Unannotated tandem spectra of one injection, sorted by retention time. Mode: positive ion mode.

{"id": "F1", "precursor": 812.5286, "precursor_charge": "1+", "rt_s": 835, "peaks": [[812.520, 100], [627.594, 57], [727.123, 56], [731.397, 40], [752.352, 33], [754.589, 28], [703.428, 27], [795.385, 26], [728.225, 24], [753.424, 23], [730.531, 17], [794.679, 17], [665.126, 15], [771.072, 14], [755.230, 13], [777.432, 11], [485.245, 11], [766.489, 11], [768.993, 10], [677.425, 8], [696.686, 8], [619.584, 8], [672.564, 8], [662.863, 7], [486.196, 7], [738.051, 7], [739.155, 7], [722.983, 7], [584.528, 7], [629.774, 7], [474.151, 7], [737.207, 6], [538.066, 6], [495.288, 6], [184.077, 6], [534.186, 6]]}

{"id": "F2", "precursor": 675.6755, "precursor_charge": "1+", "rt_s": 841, "peaks": [[184.073, 100], [185.077, 27], [186.078, 13], [338.342, 3], [125.000, 3], [104.107, 2], [321.317, 1]]}

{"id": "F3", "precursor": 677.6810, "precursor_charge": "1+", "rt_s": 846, "peaks": [[339.351, 100], [184.100, 80], [338.397, 46], [340.392, 42], [619.598, 28], [185.097, 25], [659.600, 22], [661.557, 14], [617.807, 10], [592.465, 10], [593.348, 9], [620.541, 8], [595.329, 7], [596.168, 6], [618.854, 6], [559.180, 6], [186.085, 6], [322.326, 5], [616.363, 4], [660.579, 4], [645.898, 4], [615.353, 3], [628.348, 3], [393.342, 3], [553.178, 3], [535.383, 3], [304.273, 2], [590.691, 2], [360.446, 2], [607.387, 2], [505.142, 2], [589.611, 2], [633.206, 2], [413.368, 2], [448.432, 2], [650.800, 2]]}

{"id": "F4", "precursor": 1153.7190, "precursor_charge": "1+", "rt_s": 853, "peaks": [[1068.394, 100], [1095.495, 59], [1093.442, 42], [1069.647, 38], [1117.344, 37], [1071.460, 36], [825.494, 33], [1111.033, 33], [751.422, 32], [513.115, 29], [1069.037, 29], [608.412, 28], [1096.528, 24], [862.790, 23], [1081.556, 22], [995.519, 21], [1051.585, 19], [994.498, 19], [442.226, 18], [1079.487, 18], [1135.608, 18], [404.998, 17], [1021.590, 17], [1111.878, 16], [813.530, 16], [1010.695, 15], [487.335, 15], [903.294, 13], [755.915, 13], [1078.091, 13], [909.854, 13], [600.879, 13], [849.835, 12], [736.004, 12], [965.031, 11], [1066.826, 11]]}

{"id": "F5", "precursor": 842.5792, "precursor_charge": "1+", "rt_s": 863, "peaks": [[757.584, 100], [798.736, 43], [783.506, 39], [758.440, 37], [833.998, 29], [678.158, 29], [780.096, 25], [699.470, 25], [401.145, 24], [697.155, 23], [781.020, 23], [725.303, 22], [824.581, 18], [784.692, 16], [782.384, 16], [785.293, 14], [760.135, 14], [761.385, 12], [738.987, 11], [564.960, 10], [771.628, 9], [816.210, 9], [656.342, 8], [726.499, 6], [766.359, 6], [722.678, 6], [700.950, 5], [486.299, 5], [522.353, 5], [184.083, 5], [779.240, 5], [498.443, 4]]}

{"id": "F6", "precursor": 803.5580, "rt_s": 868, "peaks": [[219.153, 100], [220.175, 75], [786.547, 45], [221.211, 19], [785.730, 15], [730.485, 10], [203.186, 8], [729.438, 6], [204.163, 4], [561.349, 3], [784.398, 3], [562.235, 2], [618.365, 2], [205.206, 1], [673.657, 1], [728.049, 1], [617.512, 1], [674.483, 1], [505.199, 1], [184.181, 1], [188.159, 1]]}

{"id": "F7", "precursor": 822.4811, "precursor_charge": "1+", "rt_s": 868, "peaks": [[766.424, 100], [604.274, 54], [548.298, 8], [763.606, 6], [386.136, 5], [762.513, 3], [518.313, 3], [805.726, 2], [740.658, 2], [737.062, 1], [804.708, 1], [739.915, 1], [305.166, 1], [764.666, 1]]}

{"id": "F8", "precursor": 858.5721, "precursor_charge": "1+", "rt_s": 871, "peaks": [[640.289, 100], [773.129, 74], [840.628, 65], [422.169, 57], [776.388, 56], [800.657, 43], [799.669, 41], [822.657, 39], [774.142, 39], [826.682, 35], [321.173, 32], [815.237, 30], [841.612, 29], [838.918, 29], [578.153, 28], [673.651, 25], [528.242, 22], [798.170, 21], [498.286, 20], [771.823, 19], [818.394, 17], [468.435, 16], [827.833, 15], [797.003, 14], [759.663, 14], [743.728, 14], [795.668, 13], [849.975, 13], [713.794, 12], [762.470, 11], [688.815, 11], [849.149, 10], [618.320, 10], [828.595, 10], [284.284, 9], [742.429, 9]]}

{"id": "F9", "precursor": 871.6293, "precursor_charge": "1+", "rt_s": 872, "peaks": [[786.478, 100], [789.341, 66], [219.149, 59], [787.375, 52], [811.306, 48], [812.351, 38], [813.417, 31], [790.342, 22], [775.456, 21], [845.672, 21], [827.257, 19], [853.738, 15], [779.642, 14], [611.478, 14], [769.755, 13], [836.215, 13], [547.755, 12], [841.278, 12], [709.859, 12], [834.274, 10], [653.540, 10], [727.261, 9], [504.141, 9], [806.827, 9], [262.288, 8], [809.415, 8], [439.341, 8], [629.477, 8], [626.579, 8], [283.047, 8], [814.435, 8], [771.141, 8], [700.920, 7], [756.967, 7], [705.289, 7], [670.530, 7]]}

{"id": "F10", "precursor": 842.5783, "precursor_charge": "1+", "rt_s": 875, "peaks": [[842.571, 100], [757.625, 21], [825.055, 11], [739.482, 11], [762.776, 10], [760.678, 8], [761.607, 7], [783.600, 7], [699.596, 7], [613.389, 6], [823.760, 5], [670.915, 5], [698.302, 5], [464.259, 4], [723.656, 4], [480.264, 4], [784.620, 3], [661.523, 3], [680.518, 3], [794.000, 3], [575.695, 3], [513.595, 2], [798.322, 2], [180.899, 1]]}

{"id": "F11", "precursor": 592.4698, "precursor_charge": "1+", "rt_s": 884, "peaks": [[574.505, 100], [592.479, 97], [533.440, 34], [515.400, 32], [184.044, 30], [532.061, 28], [575.488, 27], [507.212, 24], [573.834, 14], [419.371, 13], [510.151, 12], [511.058, 11], [420.417, 11], [502.873, 10], [507.924, 9], [547.781, 9], [556.599, 9], [584.220, 8], [548.803, 7], [526.334, 6], [265.197, 6], [391.384, 6], [450.413, 6], [406.497, 6], [524.614, 6], [199.122, 5], [581.355, 5], [455.263, 5], [534.609, 5], [522.195, 4], [530.076, 4], [503.653, 4], [299.248, 4], [516.402, 4], [311.269, 4], [404.448, 4]]}

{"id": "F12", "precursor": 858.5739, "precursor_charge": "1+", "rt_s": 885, "peaks": [[798.541, 100], [800.570, 89], [776.385, 81], [773.359, 79], [777.127, 65], [799.574, 63], [774.062, 54], [839.494, 42], [840.708, 40], [742.370, 37], [841.539, 33], [822.485, 26], [826.640, 25], [815.407, 23], [796.470, 22], [657.927, 22], [553.490, 21], [735.119, 21], [733.388, 20], [818.388, 20], [797.600, 20], [574.112, 19], [784.924, 19], [581.400, 19], [814.423, 19], [836.252, 18], [715.757, 18], [761.088, 17], [738.299, 17], [755.448, 16], [775.069, 16], [606.351, 16], [610.288, 16], [703.553, 15], [183.968, 15], [673.478, 13]]}

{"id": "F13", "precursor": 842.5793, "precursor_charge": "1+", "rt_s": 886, "peaks": [[784.382, 100], [782.590, 98], [783.511, 84], [824.657, 81], [757.188, 80], [825.477, 69], [753.476, 66], [758.015, 59], [760.329, 55], [754.518, 39], [761.255, 38], [614.317, 30], [739.323, 27], [798.818, 27], [724.566, 25], [778.627, 24], [699.271, 24], [702.858, 23], [811.062, 22], [785.402, 22], [722.403, 22], [780.422, 21], [520.430, 21], [527.287, 20], [768.420, 20], [485.179, 17], [806.832, 17], [799.494, 17], [812.180, 16], [746.593, 16], [748.570, 15], [518.437, 14], [820.301, 14], [658.645, 14], [706.711, 13], [659.347, 13]]}

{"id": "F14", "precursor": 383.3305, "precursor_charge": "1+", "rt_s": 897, "peaks": [[365.352, 100], [323.337, 14], [325.232, 11], [157.068, 9], [163.101, 9], [107.107, 8], [253.220, 7], [299.202, 7], [337.377, 6], [366.335, 6], [327.226, 6], [355.437, 5], [123.136, 5], [257.252, 5], [129.012, 5], [229.243, 5], [236.985, 4], [135.060, 4], [347.413, 4], [245.271, 4], [109.131, 4], [267.206, 4], [246.274, 4], [211.193, 3], [151.177, 3], [145.012, 3], [271.285, 3], [339.217, 3], [301.169, 3], [111.083, 3], [187.177, 3], [130.882, 3], [275.065, 2], [296.300, 2], [273.266, 2], [313.174, 2]]}

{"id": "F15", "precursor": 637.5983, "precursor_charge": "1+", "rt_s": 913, "peaks": [[210.185, 100], [227.212, 73], [581.243, 59], [525.179, 19], [530.489, 15], [547.524, 15], [393.089, 8], [128.953, 7], [279.257, 5], [555.880, 5], [391.229, 4], [577.728, 4], [608.042, 4], [556.628, 4], [622.766, 4], [305.316, 4], [126.114, 4], [108.986, 3], [94.866, 3]]}

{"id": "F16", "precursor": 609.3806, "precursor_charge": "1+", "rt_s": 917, "peaks": [[591.565, 100], [590.639, 72], [592.434, 69], [419.273, 52], [527.244, 40], [475.508, 36], [551.529, 34], [184.089, 30], [549.269, 29], [550.859, 26], [525.236, 26], [565.480, 26], [523.744, 24], [553.393, 22], [537.141, 20], [464.744, 19], [534.898, 17], [463.280, 16], [548.335, 16], [363.244, 15], [357.347, 14], [407.081, 14], [469.248, 14], [457.490, 14], [573.549, 13], [443.246, 13], [267.278, 12], [331.077, 12], [572.549, 12], [485.256, 11], [215.157, 11], [470.998, 10], [353.285, 10], [599.407, 10], [520.427, 10], [326.394, 10]]}

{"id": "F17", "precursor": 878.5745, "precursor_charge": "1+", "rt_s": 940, "peaks": [[286.957, 100], [791.559, 45], [793.873, 34], [820.665, 33], [861.485, 25], [796.742, 22], [860.377, 21], [819.633, 20], [842.605, 17], [762.773, 17], [739.705, 16], [851.510, 15], [817.612, 13], [792.838, 12], [604.597, 11], [847.942, 11], [533.131, 9], [437.273, 9], [790.423, 9], [720.959, 9], [572.460, 9], [733.404, 8], [782.651, 8], [787.991, 8], [696.022, 8], [579.562, 8], [618.358, 8], [764.779, 8], [846.440, 7], [785.139, 7], [707.549, 7], [588.940, 7], [859.099, 7], [691.357, 7], [600.501, 7], [677.402, 7]]}

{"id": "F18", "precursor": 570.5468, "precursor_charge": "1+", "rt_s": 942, "peaks": [[272.241, 100], [225.127, 46], [254.212, 19], [496.496, 14], [328.304, 14], [135.002, 8], [149.115, 8], [271.297, 6], [207.229, 5], [137.070, 4], [121.023, 4], [123.056, 4], [153.134, 3], [151.138, 3], [514.597, 3], [163.024, 2], [158.208, 2], [253.235, 2], [553.449, 2], [144.126, 2], [283.278, 2], [310.273, 2], [346.328, 1], [195.139, 1], [167.093, 1], [273.223, 1], [186.209, 1], [165.145, 1], [139.185, 1], [226.198, 1]]}

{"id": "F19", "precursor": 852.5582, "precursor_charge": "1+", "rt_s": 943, "peaks": [[282.981, 100], [592.551, 38], [570.544, 34], [610.488, 9], [264.980, 3], [581.291, 1], [203.023, 1], [591.773, 1], [793.564, 1], [401.266, 1]]}

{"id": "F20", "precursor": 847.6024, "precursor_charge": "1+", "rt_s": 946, "peaks": [[789.724, 100], [829.499, 67], [762.935, 46], [765.365, 45], [803.890, 40], [786.566, 39], [788.559, 39], [816.984, 36], [751.477, 35], [839.598, 35], [787.526, 33], [554.186, 29], [553.141, 27], [830.296, 26], [762.311, 26], [523.389, 25], [505.526, 25], [549.391, 22], [184.124, 21], [706.592, 20], [812.791, 20], [776.670, 19], [547.517, 18], [577.455, 18], [633.585, 17], [660.525, 17], [506.358, 17], [785.425, 16], [745.749, 16], [587.450, 15], [819.018, 15], [621.528, 14], [792.345, 14], [592.508, 14], [629.503, 13], [282.914, 13]]}

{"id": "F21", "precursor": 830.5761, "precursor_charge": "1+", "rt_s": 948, "peaks": [[645.370, 100], [748.484, 75], [685.498, 55], [812.603, 44], [184.013, 44], [771.610, 40], [813.510, 40], [674.437, 26], [743.472, 23], [784.613, 22], [570.594, 19], [745.422, 18], [684.539, 16], [786.440, 10], [730.472, 10], [770.633, 9], [549.344, 9], [795.199, 8], [550.287, 8], [772.418, 8], [673.494, 7], [579.425, 7], [450.302, 7], [740.683, 7], [484.811, 6], [571.833, 6], [768.647, 6], [787.155, 6], [513.421, 6], [451.353, 6], [185.099, 6], [713.788, 5], [794.459, 5], [773.517, 5], [792.873, 5], [747.585, 5]]}

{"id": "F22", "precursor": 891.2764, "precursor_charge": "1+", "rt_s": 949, "peaks": [[631.509, 100], [609.545, 92], [282.964, 43], [816.466, 41], [302.943, 41], [619.271, 29], [592.252, 26], [649.577, 21], [545.206, 21], [817.586, 21], [666.322, 12], [593.299, 11], [574.291, 11], [546.301, 10], [728.578, 10], [729.591, 9], [667.452, 9], [831.425, 7], [832.623, 7], [873.610, 7], [620.390, 7], [833.561, 6], [711.544, 6], [806.568, 6], [745.657, 6], [872.737, 5], [809.513, 5], [648.323, 5], [303.940, 4], [611.084, 4], [805.711, 4], [868.947, 4], [506.440, 3], [798.529, 3], [601.276, 3], [854.987, 2]]}

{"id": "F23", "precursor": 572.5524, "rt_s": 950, "peaks": [[272.282, 100], [225.185, 44], [554.733, 39], [226.201, 39], [555.592, 37], [274.282, 30], [497.657, 21], [516.309, 14], [135.053, 12], [136.049, 11], [498.569, 11], [227.146, 11], [512.555, 10], [149.167, 9], [121.078, 9], [137.122, 9], [496.537, 9], [515.447, 8], [487.120, 8], [490.811, 8], [123.110, 8], [208.049, 5], [124.168, 5], [514.388, 5], [163.152, 5], [528.779, 4], [224.176, 4], [513.418, 4], [330.351, 4], [153.191, 4], [563.552, 4]]}

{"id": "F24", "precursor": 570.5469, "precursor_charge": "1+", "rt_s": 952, "peaks": [[272.327, 100], [225.229, 49], [254.290, 21], [514.352, 19], [496.473, 15], [328.355, 14], [135.101, 9], [271.295, 9], [149.172, 7], [207.229, 7], [552.657, 6], [137.142, 6], [553.604, 6], [123.144, 4], [158.204, 4], [121.160, 3], [458.213, 3], [513.475, 3], [371.314, 3], [151.150, 3], [153.132, 3], [310.324, 2], [125.131, 2], [327.397, 2], [497.486, 2], [512.417, 2], [186.196, 2], [165.196, 2], [511.156, 2], [136.176, 2], [485.151, 2], [167.015, 1], [314.263, 1], [515.384, 1], [177.191, 1], [130.129, 1]]}

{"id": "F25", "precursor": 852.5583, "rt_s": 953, "peaks": [[283.013, 100], [570.589, 37], [592.605, 36], [610.603, 7], [817.327, 4], [792.592, 3], [283.895, 3], [793.749, 3], [265.100, 2], [355.077, 2], [834.671, 2], [816.499, 2], [794.593, 2], [401.257, 1], [581.383, 1], [203.119, 1], [765.721, 1]]}

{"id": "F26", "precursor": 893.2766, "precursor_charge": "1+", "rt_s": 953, "peaks": [[607.398, 100], [610.516, 61], [808.489, 56], [632.601, 55], [650.674, 45], [266.030, 43], [834.681, 38], [627.572, 36], [811.329, 34], [773.471, 31], [633.551, 29], [833.610, 28], [875.196, 27], [747.623, 23], [748.549, 22], [628.622, 21], [649.657, 21], [283.028, 21], [286.989, 20], [832.557, 16], [837.154, 14], [611.670, 14], [830.755, 14], [794.871, 13], [598.382, 13], [655.508, 13], [876.723, 11], [795.801, 11], [631.601, 11], [588.328, 10], [837.762, 10], [849.437, 10], [692.611, 10], [835.726, 10], [595.590, 9], [875.857, 9]]}

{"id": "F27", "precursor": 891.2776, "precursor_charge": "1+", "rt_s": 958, "peaks": [[831.452, 100], [609.542, 52], [806.679, 51], [697.665, 48], [833.621, 46], [847.452, 26], [788.594, 26], [872.909, 25], [809.132, 24], [826.653, 22], [793.547, 21], [283.099, 21], [830.382, 20], [745.673, 18], [805.868, 18], [873.663, 18], [631.592, 17], [832.793, 16], [649.653, 16], [874.596, 15], [829.286, 14], [746.868, 14], [809.839, 13], [787.856, 12], [620.284, 12], [840.049, 11], [659.510, 10], [748.756, 10], [752.342, 9], [861.956, 8], [850.019, 8], [545.475, 8], [834.537, 8], [767.638, 8], [728.304, 8], [616.705, 8]]}

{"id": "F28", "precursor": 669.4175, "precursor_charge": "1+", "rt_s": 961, "peaks": [[611.469, 100], [651.715, 54], [610.492, 20], [311.376, 17], [632.310, 14], [637.471, 14], [560.451, 14], [609.343, 13], [652.778, 12], [553.701, 12], [641.312, 12], [308.254, 11], [403.278, 11], [362.337, 11], [533.716, 9], [633.709, 9], [361.379, 9], [477.698, 8], [283.257, 8], [495.453, 8], [644.195, 8], [191.113, 8], [582.550, 7], [320.286, 7], [399.372, 7], [481.564, 7], [618.602, 7], [548.011, 7], [587.642, 6], [613.095, 6], [493.602, 6], [577.539, 6], [634.541, 6], [309.284, 6], [527.221, 6], [604.719, 6]]}

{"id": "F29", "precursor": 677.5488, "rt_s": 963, "peaks": [[184.056, 100], [185.036, 33], [186.047, 15], [659.565, 15], [658.757, 1]]}

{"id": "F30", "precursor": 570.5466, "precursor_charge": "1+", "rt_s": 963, "peaks": [[570.552, 100], [272.262, 51], [225.172, 24], [254.253, 11], [496.521, 7], [328.328, 7], [135.075, 4], [149.094, 3], [207.158, 2], [137.090, 2], [121.079, 2], [123.066, 2], [514.474, 2], [158.151, 2], [151.100, 2], [163.092, 1], [172.179, 1], [153.165, 1], [125.079, 1], [165.133, 1], [283.262, 1], [310.334, 1], [136.113, 1], [299.230, 1], [177.137, 1], [223.166, 1], [173.159, 1], [552.592, 1], [144.160, 1], [150.180, 1], [281.262, 1], [243.209, 1]]}

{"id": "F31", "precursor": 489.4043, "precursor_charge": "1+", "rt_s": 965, "peaks": [[431.401, 100], [471.458, 48], [480.700, 24], [472.351, 14], [429.394, 12], [307.363, 5], [321.326, 4], [250.278, 4], [135.097, 4], [481.396, 3], [236.937, 3], [399.452, 3], [369.069, 2], [447.452, 2], [224.000, 2], [233.136, 2], [343.002, 2], [371.274, 2], [313.376, 2], [281.117, 2], [279.335, 1], [373.350, 1], [207.140, 1], [377.210, 1], [418.942, 1], [226.228, 1], [359.108, 1], [433.349, 1], [207.984, 1], [202.172, 1]]}

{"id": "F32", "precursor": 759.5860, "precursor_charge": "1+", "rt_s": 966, "peaks": [[184.110, 100], [700.598, 57], [701.555, 53], [570.685, 52], [729.593, 50], [699.675, 45], [502.438, 31], [697.572, 26], [741.746, 25], [742.690, 22], [731.645, 17], [608.141, 17], [185.101, 15], [620.061, 15], [743.608, 14], [574.652, 12], [504.161, 12], [619.027, 11], [621.653, 11], [492.504, 10], [698.751, 10], [683.244, 9], [430.053, 9], [614.949, 9], [739.689, 9], [239.097, 8], [703.450, 8], [281.085, 7], [635.595, 7], [611.671, 7], [300.034, 7], [676.556, 7], [454.502, 7], [684.168, 7], [610.697, 7], [524.405, 7]]}

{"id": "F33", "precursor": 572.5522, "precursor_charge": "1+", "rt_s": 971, "peaks": [[273.316, 100], [272.307, 94], [225.201, 49], [226.227, 38], [255.310, 22], [497.546, 21], [254.280, 20], [329.362, 18], [274.302, 13], [328.369, 12], [135.104, 12], [137.127, 7], [123.076, 7], [136.132, 6], [207.232, 5], [515.526, 4], [150.193, 4], [173.187, 4]]}

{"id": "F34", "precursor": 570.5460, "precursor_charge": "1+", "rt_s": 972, "peaks": [[570.542, 100], [272.275, 55], [225.181, 27], [254.274, 12], [496.573, 8], [328.369, 7], [271.262, 4], [135.044, 4], [149.142, 4], [121.068, 3], [123.113, 2], [273.218, 2], [162.959, 2], [137.139, 2], [153.168, 2], [158.199, 2], [151.169, 2], [283.326, 2], [125.075, 1], [223.151, 1], [177.206, 1], [330.231, 1], [165.172, 1], [310.302, 1], [136.165, 1], [478.570, 1], [129.120, 1], [226.285, 1]]}

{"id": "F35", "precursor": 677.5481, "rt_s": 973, "peaks": [[184.073, 100], [185.077, 30], [186.078, 14], [125.000, 2]]}

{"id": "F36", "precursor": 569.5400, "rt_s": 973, "peaks": [[272.310, 100], [225.202, 44], [254.311, 21], [328.353, 14], [496.574, 12], [135.099, 9], [149.104, 6], [123.099, 5], [207.230, 5], [137.107, 4], [121.082, 4], [158.206, 3], [153.074, 3], [514.534, 3], [172.187, 3], [163.144, 3], [125.129, 2], [253.314, 2], [283.288, 2], [144.171, 2], [136.086, 1], [310.322, 1], [177.194, 1], [299.237, 1], [281.336, 1]]}

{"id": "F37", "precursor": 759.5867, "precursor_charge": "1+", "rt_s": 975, "peaks": [[184.135, 100], [635.587, 60], [741.840, 51], [700.530, 38], [574.714, 32], [699.696, 30], [701.585, 28], [570.621, 26], [281.188, 23], [573.812, 23], [282.117, 22], [587.421, 19], [636.521, 18], [283.151, 16], [697.644, 16], [721.510, 15], [503.459, 14], [742.543, 14], [702.518, 13], [611.115, 12], [430.376, 11], [675.492, 11], [723.604, 10], [703.318, 10], [473.340, 9], [619.929, 9], [614.881, 8], [708.089, 8], [300.149, 8], [504.132, 8], [716.095, 7], [655.165, 7], [464.551, 7], [185.126, 7], [706.428, 6], [317.168, 6]]}

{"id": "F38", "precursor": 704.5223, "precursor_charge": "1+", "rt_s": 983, "peaks": [[184.064, 100], [185.066, 15], [186.076, 11], [685.608, 4], [686.552, 3], [187.036, 1]]}

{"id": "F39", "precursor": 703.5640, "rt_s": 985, "peaks": [[184.092, 100], [185.096, 30], [685.607, 12], [186.097, 10], [684.595, 5]]}

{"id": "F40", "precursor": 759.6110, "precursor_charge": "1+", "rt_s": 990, "peaks": [[700.513, 100], [184.105, 36], [576.501, 30], [723.815, 18], [701.549, 16], [715.803, 11], [741.470, 10], [620.132, 9], [500.339, 7], [724.759, 7], [523.323, 6], [577.525, 5], [488.537, 5], [730.615, 5], [636.061, 4], [504.145, 4], [742.722, 4], [620.993, 4], [590.274, 4], [591.464, 4], [729.771, 4], [713.381, 4], [570.600, 4], [503.193, 3], [739.692, 3], [185.077, 3], [664.626, 3], [574.629, 3], [680.581, 3], [282.083, 3], [502.455, 3], [505.743, 3], [702.532, 3], [696.602, 3], [466.401, 3], [341.015, 3]]}

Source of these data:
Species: Homo sapiens
Acquired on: LTQ Velos ETD
Clinical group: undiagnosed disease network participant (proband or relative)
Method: LC-MS/MS lipidomics positive mode
Material: blood plasma
Title: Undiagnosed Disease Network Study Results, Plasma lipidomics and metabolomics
